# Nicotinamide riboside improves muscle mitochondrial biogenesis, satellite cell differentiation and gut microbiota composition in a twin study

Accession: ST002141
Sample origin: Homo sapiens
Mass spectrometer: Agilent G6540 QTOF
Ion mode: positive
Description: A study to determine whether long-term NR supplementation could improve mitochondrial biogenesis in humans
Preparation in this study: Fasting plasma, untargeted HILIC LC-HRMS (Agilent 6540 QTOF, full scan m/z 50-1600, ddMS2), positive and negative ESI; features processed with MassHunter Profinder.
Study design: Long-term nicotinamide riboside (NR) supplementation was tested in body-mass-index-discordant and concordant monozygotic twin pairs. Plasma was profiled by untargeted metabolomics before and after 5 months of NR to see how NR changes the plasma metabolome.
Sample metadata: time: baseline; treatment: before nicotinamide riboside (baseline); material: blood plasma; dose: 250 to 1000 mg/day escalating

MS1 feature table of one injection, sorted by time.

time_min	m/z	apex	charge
0.40	184.144	5.5e2	-
0.41	645.495	7.0e2	-
0.41	59.060	5.2e2	-
0.42	694.495	1.9e3	-
0.44	577.336	1.9e3	-
0.45	175.148	2.3e3	-
0.45	602.329	1.9e3	-
0.47	475.377	2.3e3	-
0.47	529.425	2.0e3	-
0.47	453.396	1.9e3	-
0.47	616.463	1.7e3	-
0.47	377.326	1.6e3	-
0.47	653.532	1.6e3	-
0.47	409.372	1.6e3	-
0.47	600.319	1.3e3	-
0.47	433.327	1.1e3	-
0.47	423.350	9.9e2	-
0.47	702.535	9.5e2	-
0.48	293.210	2.1e3	-
0.48	163.075	2.0e3	-
0.48	241.180	1.7e3	-
0.48	473.360	1.5e3	-
0.48	59.060	1.2e3	-
0.48	700.369	1.1e3	-
0.48	301.219	9.9e2	-
0.49	463.345	2.1e3	-
0.49	311.222	1.9e3	-
0.49	459.348	1.4e3	-
0.49	505.353	1.1e3	-
0.50	810.410	1.5e3	-
0.51	578.282	2.2e3	-
0.51	391.286	1.4e3	-
0.51	506.262	9.7e2	-
0.51	447.312	9.4e2	-
0.52	638.334	2.0e3	-
0.52	1012.498	1.8e3	1
0.52	940.473	1.6e3	-
0.52	708.346	1.5e3	-
0.52	603.301	1.4e3	-
0.52	397.310	1.2e3	-
